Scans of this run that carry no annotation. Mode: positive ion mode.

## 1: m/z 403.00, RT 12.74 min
mz|Int.
403.000|100

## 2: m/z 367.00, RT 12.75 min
mz|Int.
367.000|100

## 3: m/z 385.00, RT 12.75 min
mz|Int.
385.000|100

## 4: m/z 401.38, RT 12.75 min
mz|Int.
383.330|4
401.380|100

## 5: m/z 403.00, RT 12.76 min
mz|Int.
403.000|100

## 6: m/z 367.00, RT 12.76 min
mz|Int.
367.000|100

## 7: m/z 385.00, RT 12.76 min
mz|Int.
385.000|100

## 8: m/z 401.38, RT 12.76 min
mz|Int.
383.330|5
401.380|100

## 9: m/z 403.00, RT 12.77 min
mz|Int.
385.000|3
403.000|100

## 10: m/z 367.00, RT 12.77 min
mz|Int.
367.000|100

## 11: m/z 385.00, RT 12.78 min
mz|Int.
385.000|100

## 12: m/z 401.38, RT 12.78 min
mz|Int.
383.330|4
401.380|100

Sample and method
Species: Mus musculus
Mass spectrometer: Thermo TSQ Quantiva
Preparation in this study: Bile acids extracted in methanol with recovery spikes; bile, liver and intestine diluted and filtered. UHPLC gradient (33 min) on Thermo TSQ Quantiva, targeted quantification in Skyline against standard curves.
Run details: method: C4 analysis, targeted LC-MS; genotype: wild type (TCF7L2 LoxP/LoxP control); treatment: choline-deficient high-fat diet (CDAHFD) for 8 weeks; material: Liver
Project: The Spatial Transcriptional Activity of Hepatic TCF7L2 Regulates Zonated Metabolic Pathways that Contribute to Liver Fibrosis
